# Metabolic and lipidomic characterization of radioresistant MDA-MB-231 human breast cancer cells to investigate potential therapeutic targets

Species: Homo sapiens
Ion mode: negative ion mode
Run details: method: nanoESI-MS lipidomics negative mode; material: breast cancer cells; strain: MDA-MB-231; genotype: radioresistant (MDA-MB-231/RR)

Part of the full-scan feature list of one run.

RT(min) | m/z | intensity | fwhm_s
0.60 | 584.0 | 8.5e3 | 6
0.60 | 537.6 | 7.5e3 | 2
0.60 | 558.9 | 7.4e3 | 11
0.60 | 786.0 | 1.6e4 | 7
0.60 | 566.2 | 9.2e3 | 9
0.61 | 786.3 | 1.8e4 | 13
0.61 | 561.9 | 7.5e3 | 6
0.61 | 788.1 | 1.1e4 | 2
0.61 | 565.1 | 1.3e4 | 2
0.61 | 885.7 | 1.2e4 | 1
0.62 | 807.9 | 8.1e3 | 8
0.62 | 535.1 | 1.0e4 | 6
0.62 | 563.7 | 1.0e4 | 6
0.63 | 537.1 | 1.4e4 | 4
0.63 | 718.6 | 7.4e3 | 8
0.63 | 789.3 | 7.0e3 | 13
0.63 | 563.0 | 1.9e4 | 5
0.63 | 586.5 | 1.1e4 | 29
0.63 | 584.6 | 1.4e4 | 1
0.63 | 608.7 | 7.5e3 | 19
0.63 | 585.5 | 1.2e4 | 2
0.63 | 760.1 | 9.3e3 | 7
0.63 | 586.2 | 8.5e3 | 7
0.63 | 747.6 | 7.6e3 | 10
0.64 | 747.7 | 8.6e3 | 1
0.64 | 584.7 | 1.4e4 | 1
0.64 | 608.9 | 8.6e3 | 8
0.64 | 718.7 | 7.4e3 | 8
0.65 | 564.9 | 1.3e4 | 9
0.65 | 787.0 | 1.3e4 | 18
0.65 | 610.2 | 8.3e3 | 8
0.66 | 788.4 | 1.3e4 | 6
0.66 | 787.8 | 9.9e3 | 2
0.66 | 615.9 | 7.2e3 | 4
0.66 | 610.2 | 7.5e3 | 8
0.66 | 535.1 | 1.0e4 | 9
0.66 | 760.2 | 9.5e3 | 12
0.66 | 561.1 | 7.6e3 | 17
0.66 | 562.4 | 1.0e4 | 2
0.66 | 609.0 | 8.0e3 | 7
0.66 | 536.2 | 7.8e3 | 10
0.66 | 536.2 | 7.0e3 | 10
0.67 | 787.7 | 9.7e3 | 5
0.67 | 886.6 | 7.0e3 | 4
0.67 | 584.4 | 1.5e4 | 6
0.67 | 563.9 | 1.2e4 | 6
0.67 | 594.2 | 1.0e4 | 3
0.68 | 585.0 | 1.6e4 | 2
0.68 | 885.7 | 1.1e4 | 3
0.68 | 584.0 | 9.4e3 | 4
0.69 | 807.5 | 9.0e3 | 4
0.69 | 563.1 | 1.9e4 | 4
0.69 | 564.2 | 1.4e4 | 10
0.69 | 807.7 | 8.1e3 | 2
0.69 | 886.6 | 7.5e3 | 6
0.69 | 566.2 | 8.8e3 | 9
0.70 | 786.0 | 1.5e4 | 13
0.70 | 594.1 | 1.1e4 | 5
0.70 | 562.3 | 1.1e4 | 4
0.70 | 562.0 | 8.0e3 | 5
0.70 | 537.0 | 1.4e4 | 8
0.70 | 610.8 | 8.4e3 | 10
0.70 | 759.8 | 8.1e3 | 7
0.70 | 808.0 | 8.1e3 | 9
0.70 | 584.7 | 1.8e4 | 4
0.70 | 807.4 | 8.2e3 | 5
0.71 | 885.6 | 1.2e4 | 6
0.71 | 536.5 | 9.3e3 | 1
0.72 | 585.2 | 1.3e4 | 1
0.72 | 761.2 | 8.2e3 | 15
0.72 | 562.5 | 1.1e4 | 1
0.73 | 786.5 | 1.5e4 | 6
0.73 | 582.9 | 7.9e3 | 10
0.73 | 558.9 | 7.0e3 | 5
0.73 | 565.1 | 1.4e4 | 9
0.73 | 586.0 | 1.3e4 | 22
0.73 | 585.8 | 9.7e3 | 3
0.73 | 747.6 | 7.3e3 | 4
0.73 | 608.9 | 7.8e3 | 6
0.74 | 785.2 | 7.6e3 | 5
0.74 | 788.0 | 1.1e4 | 4
0.74 | 582.4 | 7.3e3 | 9
0.74 | 586.6 | 1.0e4 | 20
0.74 | 610.9 | 7.1e3 | 19
0.75 | 563.0 | 1.9e4 | 6
0.75 | 596.2 | 7.1e3 | 6
0.75 | 807.6 | 8.2e3 | 8
0.75 | 584.9 | 1.7e4 | 10
0.75 | 787.1 | 1.0e4 | 9
0.75 | 610.2 | 7.9e3 | 12
0.76 | 747.6 | 7.6e3 | 2
0.76 | 558.8 | 7.0e3 | 11
0.76 | 583.2 | 7.4e3 | 7
0.76 | 807.9 | 7.3e3 | 1
0.76 | 787.9 | 1.2e4 | 3
0.76 | 535.4 | 8.6e3 | 1
0.76 | 610.1 | 7.4e3 | 2
0.77 | 759.9 | 8.3e3 | 7
0.78 | 760.3 | 9.3e3 | 17
0.78 | 612.1 | 7.3e3 | 18
0.78 | 535.1 | 1.0e4 | 15
0.79 | 565.0 | 1.3e4 | 4
0.79 | 609.1 | 9.3e3 | 4
0.79 | 561.9 | 8.0e3 | 9
0.79 | 537.1 | 1.5e4 | 6
0.79 | 584.0 | 9.6e3 | 3
0.79 | 594.2 | 1.0e4 | 4
0.79 | 566.4 | 7.3e3 | 3
0.80 | 786.2 | 1.6e4 | 8
0.80 | 558.9 | 7.3e3 | 2
0.80 | 561.2 | 7.0e3 | 14
0.80 | 564.7 | 1.1e4 | 2
0.80 | 788.5 | 1.4e4 | 9
0.80 | 594.2 | 1.2e4 | 3
0.80 | 885.6 | 1.2e4 | 6
0.81 | 608.7 | 7.7e3 | 8
0.81 | 785.4 | 7.7e3 | 2
0.81 | 565.8 | 7.3e3 | 3
0.81 | 885.7 | 1.1e4 | 2
0.81 | 606.9 | 8.3e3 | 11
0.82 | 562.1 | 8.5e3 | 8
0.82 | 587.0 | 1.0e4 | 11
0.82 | 586.7 | 9.2e3 | 4
0.82 | 787.3 | 8.9e3 | 4
0.82 | 611.3 | 7.6e3 | 2
0.82 | 785.8 | 1.4e4 | 4
0.82 | 788.3 | 1.3e4 | 11
0.82 | 807.9 | 9.6e3 | 7
0.82 | 582.7 | 7.4e3 | 5
0.82 | 536.2 | 7.1e3 | 3
0.83 | 786.7 | 1.4e4 | 7
0.83 | 563.8 | 1.2e4 | 8
0.84 | 747.6 | 8.3e3 | 5
0.84 | 566.3 | 8.1e3 | 2
0.84 | 562.1 | 8.6e3 | 9
0.84 | 583.9 | 8.1e3 | 7
0.85 | 536.7 | 1.1e4 | 2
0.85 | 564.4 | 1.2e4 | 5
0.85 | 787.9 | 1.0e4 | 4
0.85 | 536.2 | 8.0e3 | 1
0.85 | 563.1 | 2.0e4 | 8
0.85 | 565.0 | 1.5e4 | 4
0.86 | 537.1 | 1.4e4 | 11
0.86 | 747.5 | 8.1e3 | 4
0.86 | 785.2 | 7.7e3 | 2
0.86 | 584.8 | 1.7e4 | 13
0.87 | 562.8 | 1.9e4 | 1
0.87 | 561.2 | 8.2e3 | 11
0.87 | 789.4 | 8.4e3 | 11
0.87 | 584.1 | 1.1e4 | 5
0.87 | 586.0 | 9.3e3 | 17
0.87 | 536.6 | 9.6e3 | 2
0.88 | 788.4 | 1.4e4 | 11
0.88 | 608.5 | 7.8e3 | 24
0.88 | 610.0 | 7.1e3 | 12
0.88 | 585.0 | 1.7e4 | 7
0.88 | 587.3 | 8.0e3 | 1
0.89 | 807.3 | 7.5e3 | 6
0.89 | 885.6 | 1.1e4 | 9
0.89 | 610.4 | 7.1e3 | 7
0.89 | 785.3 | 8.2e3 | 3
0.89 | 616.3 | 7.1e3 | 3
0.89 | 585.3 | 1.4e4 | 1
0.89 | 564.5 | 9.5e3 | 2
0.89 | 808.1 | 8.9e3 | 5
0.89 | 759.8 | 7.8e3 | 8
0.90 | 616.1 | 7.7e3 | 13
0.90 | 582.9 | 7.5e3 | 4
0.90 | 558.9 | 9.1e3 | 9
0.90 | 562.7 | 1.6e4 | 1
0.90 | 586.2 | 9.1e3 | 5
0.90 | 563.1 | 2.1e4 | 5
0.90 | 785.5 | 1.3e4 | 3
0.91 | 786.0 | 1.4e4 | 4
0.91 | 564.2 | 1.3e4 | 18
0.91 | 807.9 | 9.1e3 | 9
0.91 | 565.1 | 1.3e4 | 3
0.92 | 786.0 | 1.5e4 | 6
0.92 | 584.3 | 1.1e4 | 4
0.92 | 885.7 | 1.1e4 | 2
0.92 | 539.0 | 7.0e3 | 12
0.92 | 594.2 | 1.0e4 | 4
0.92 | 564.5 | 1.3e4 | 22
0.93 | 760.6 | 7.9e3 | 5
0.93 | 582.8 | 7.7e3 | 12
0.93 | 747.7 | 7.7e3 | 5
0.93 | 565.3 | 1.0e4 | 1
0.93 | 608.2 | 7.5e3 | 11
0.93 | 536.1 | 7.9e3 | 11
0.93 | 807.3 | 7.7e3 | 11
0.93 | 616.1 | 7.6e3 | 11
0.94 | 561.2 | 7.8e3 | 5
0.94 | 537.1 | 1.3e4 | 3
0.94 | 564.5 | 8.8e3 | 1
0.94 | 566.2 | 7.9e3 | 3
0.94 | 564.7 | 1.0e4 | 4
0.94 | 562.1 | 8.4e3 | 15
0.94 | 587.1 | 1.2e4 | 1
0.94 | 563.7 | 9.4e3 | 3
0.95 | 559.0 | 8.7e3 | 13
0.95 | 537.0 | 1.4e4 | 10
0.95 | 788.4 | 1.4e4 | 8
0.95 | 535.1 | 1.0e4 | 9
0.95 | 747.6 | 8.0e3 | 2
0.96 | 582.8 | 8.6e3 | 12
0.96 | 786.1 | 1.4e4 | 6
0.96 | 608.8 | 7.3e3 | 4
0.96 | 760.1 | 1.0e4 | 18
0.97 | 610.2 | 7.5e3 | 11
0.97 | 562.0 | 7.1e3 | 3
0.97 | 787.1 | 8.8e3 | 1
0.97 | 760.6 | 8.6e3 | 3
0.97 | 607.0 | 7.1e3 | 9
0.97 | 785.3 | 9.2e3 | 5
0.98 | 559.1 | 7.4e3 | 4
0.98 | 747.6 | 8.3e3 | 2
0.98 | 584.5 | 1.4e4 | 5
0.98 | 536.5 | 1.0e4 | 6
0.98 | 585.0 | 1.7e4 | 6
0.98 | 594.2 | 1.2e4 | 2
0.98 | 535.3 | 8.7e3 | 3
0.99 | 761.0 | 7.4e3 | 7
0.99 | 747.6 | 8.5e3 | 4
0.99 | 787.0 | 9.2e3 | 3
0.99 | 586.7 | 7.6e3 | 3
0.99 | 787.0 | 1.1e4 | 6
1.00 | 586.8 | 9.7e3 | 14
1.00 | 596.2 | 7.1e3 | 7
1.00 | 807.8 | 9.0e3 | 7
1.00 | 807.4 | 7.4e3 | 7
1.01 | 564.0 | 1.1e4 | 2
1.01 | 786.7 | 1.0e4 | 2
1.01 | 585.8 | 9.6e3 | 1
1.01 | 760.3 | 9.6e3 | 5
1.01 | 562.4 | 8.1e3 | 4
1.01 | 563.0 | 1.7e4 | 4
1.02 | 586.0 | 9.2e3 | 5
1.03 | 585.5 | 1.0e4 | 1
1.03 | 594.5 | 7.9e3 | 1
1.03 | 785.8 | 1.5e4 | 11
1.03 | 584.2 | 8.9e3 | 1
1.03 | 616.1 | 7.0e3 | 5
1.04 | 788.5 | 1.5e4 | 7
1.04 | 609.9 | 7.4e3 | 3
1.04 | 587.0 | 9.5e3 | 8
1.04 | 535.4 | 8.6e3 | 2
1.04 | 561.1 | 7.5e3 | 10
1.04 | 788.1 | 1.0e4 | 1
1.04 | 760.5 | 8.3e3 | 4
1.04 | 787.3 | 1.1e4 | 12
1.04 | 566.1 | 7.6e3 | 11
1.04 | 608.7 | 8.2e3 | 24
1.05 | 785.4 | 1.2e4 | 1
1.05 | 747.6 | 7.5e3 | 4
1.06 | 565.1 | 1.3e4 | 10
1.06 | 561.8 | 7.5e3 | 6
1.06 | 610.9 | 7.5e3 | 4
1.06 | 564.8 | 9.4e3 | 2
1.06 | 594.6 | 7.5e3 | 1
1.06 | 562.7 | 1.4e4 | 1
1.06 | 788.4 | 1.4e4 | 6
1.06 | 558.8 | 7.2e3 | 4
1.06 | 537.2 | 1.3e4 | 8
1.06 | 786.5 | 1.3e4 | 4
1.06 | 885.7 | 9.5e3 | 2
1.06 | 583.0 | 7.6e3 | 9
1.07 | 594.2 | 1.1e4 | 9
1.07 | 564.8 | 1.0e4 | 1
1.07 | 564.2 | 1.3e4 | 9
1.07 | 789.4 | 7.7e3 | 7
1.07 | 594.0 | 9.5e3 | 4
1.08 | 535.1 | 9.9e3 | 5
1.08 | 563.8 | 9.6e3 | 1
1.08 | 786.3 | 1.6e4 | 11
1.08 | 586.9 | 1.0e4 | 8
1.08 | 539.1 | 7.2e3 | 6
1.08 | 718.6 | 7.2e3 | 1
1.09 | 808.2 | 8.2e3 | 10
1.09 | 563.1 | 1.9e4 | 11
1.09 | 536.0 | 7.1e3 | 18
1.09 | 586.0 | 8.5e3 | 3
1.09 | 559.0 | 8.0e3 | 7
1.10 | 807.8 | 9.3e3 | 20
1.10 | 537.0 | 1.3e4 | 2
1.10 | 566.1 | 8.6e3 | 2
1.11 | 760.6 | 8.1e3 | 3
1.11 | 563.0 | 1.8e4 | 5
1.11 | 807.6 | 9.4e3 | 10
1.11 | 562.2 | 8.9e3 | 12
1.12 | 584.3 | 1.1e4 | 5
1.12 | 586.0 | 9.3e3 | 3
1.12 | 561.1 | 7.7e3 | 3
1.12 | 586.9 | 1.0e4 | 3
1.12 | 616.0 | 7.8e3 | 8
1.12 | 610.6 | 7.9e3 | 15
1.12 | 787.7 | 7.2e3 | 4
1.13 | 536.3 | 9.5e3 | 9
1.13 | 566.1 | 9.9e3 | 7
1.13 | 565.1 | 1.3e4 | 8
1.13 | 807.0 | 7.2e3 | 7
1.13 | 616.1 | 8.3e3 | 12
1.13 | 610.3 | 7.8e3 | 23
1.14 | 537.0 | 1.4e4 | 3
1.14 | 562.4 | 9.1e3 | 2
1.14 | 587.2 | 8.3e3 | 2
1.14 | 788.3 | 1.3e4 | 7
1.14 | 563.8 | 1.0e4 | 7
1.14 | 747.5 | 7.9e3 | 3
1.14 | 585.1 | 1.7e4 | 9
1.15 | 747.7 | 7.8e3 | 2
1.15 | 760.2 | 8.8e3 | 7
1.15 | 559.0 | 7.4e3 | 4
1.15 | 562.6 | 1.3e4 | 2
1.15 | 785.4 | 9.2e3 | 4
1.16 | 885.6 | 1.2e4 | 13
1.16 | 593.9 | 8.2e3 | 1
1.16 | 887.6 | 7.5e3 | 7
1.16 | 584.8 | 1.4e4 | 1
1.16 | 586.7 | 9.3e3 | 1
1.16 | 807.8 | 9.0e3 | 17
1.17 | 584.1 | 1.2e4 | 4
1.17 | 587.3 | 7.8e3 | 2
1.18 | 564.7 | 1.0e4 | 3
1.18 | 786.1 | 1.5e4 | 11
1.18 | 747.6 | 8.5e3 | 3
1.19 | 585.2 | 1.6e4 | 5
1.19 | 584.6 | 1.5e4 | 5
1.19 | 787.3 | 1.0e4 | 6
1.19 | 594.2 | 1.1e4 | 9
1.19 | 566.3 | 8.5e3 | 5
1.19 | 561.0 | 7.7e3 | 8
1.19 | 586.2 | 1.0e4 | 3
1.19 | 788.3 | 1.2e4 | 9
1.19 | 787.1 | 1.1e4 | 12
1.19 | 535.1 | 1.0e4 | 8
1.19 | 562.1 | 8.8e3 | 11
1.20 | 885.6 | 1.2e4 | 3
1.20 | 760.1 | 9.6e3 | 12
1.20 | 610.4 | 7.6e3 | 2
1.20 | 586.9 | 9.4e3 | 6
1.20 | 558.7 | 7.6e3 | 4
1.21 | 608.2 | 7.5e3 | 8
1.21 | 565.1 | 1.2e4 | 7
1.21 | 586.6 | 7.4e3 | 1
1.21 | 760.6 | 8.2e3 | 4
1.21 | 747.7 | 7.2e3 | 1
1.22 | 537.3 | 1.1e4 | 1
1.22 | 609.1 | 8.3e3 | 5
1.22 | 788.4 | 1.2e4 | 2
1.23 | 594.4 | 9.0e3 | 1
1.23 | 566.1 | 7.7e3 | 6
1.24 | 760.3 | 9.3e3 | 13
1.24 | 610.8 | 8.7e3 | 13
1.24 | 584.9 | 1.8e4 | 3
1.24 | 537.1 | 1.3e4 | 5
1.24 | 583.9 | 8.3e3 | 5
1.24 | 536.6 | 7.7e3 | 2
1.25 | 583.0 | 7.8e3 | 8
1.25 | 611.2 | 7.1e3 | 9
1.25 | 562.3 | 1.2e4 | 6
1.25 | 807.6 | 8.6e3 | 10
1.26 | 747.6 | 8.4e3 | 4
1.26 | 561.2 | 7.9e3 | 10
1.26 | 587.0 | 9.0e3 | 4
1.26 | 885.7 | 1.0e4 | 1
1.26 | 609.3 | 7.7e3 | 6
1.26 | 586.5 | 7.2e3 | 1
1.26 | 559.1 | 7.4e3 | 10
1.27 | 788.3 | 1.3e4 | 14
1.27 | 564.8 | 1.1e4 | 2
1.27 | 594.2 | 1.1e4 | 6
1.27 | 583.1 | 7.1e3 | 8
1.27 | 537.0 | 1.3e4 | 9
1.27 | 608.7 | 7.9e3 | 17
1.28 | 786.1 | 1.5e4 | 15
1.28 | 583.9 | 8.6e3 | 6
1.28 | 535.1 | 1.0e4 | 7
1.28 | 564.1 | 1.2e4 | 9
1.28 | 536.5 | 8.0e3 | 1
1.29 | 747.6 | 7.6e3 | 2
1.29 | 562.6 | 1.3e4 | 3
1.29 | 760.5 | 8.6e3 | 2
1.30 | 563.3 | 1.8e4 | 2
1.30 | 787.1 | 9.9e3 | 7
1.30 | 587.3 | 8.3e3 | 1
1.30 | 885.6 | 1.1e4 | 10
1.30 | 560.9 | 7.6e3 | 5
1.30 | 747.6 | 7.6e3 | 3
1.31 | 566.1 | 8.7e3 | 11
1.31 | 785.3 | 8.5e3 | 5
1.31 | 807.9 | 8.2e3 | 14
1.31 | 789.4 | 7.2e3 | 9
1.31 | 536.3 | 7.2e3 | 2
1.31 | 586.4 | 1.2e4 | 26
1.32 | 594.2 | 1.1e4 | 4
1.32 | 565.3 | 1.0e4 | 1
1.32 | 616.0 | 7.8e3 | 8
1.32 | 584.8 | 1.7e4 | 9
1.32 | 563.1 | 2.0e4 | 17
1.32 | 534.7 | 7.2e3 | 1
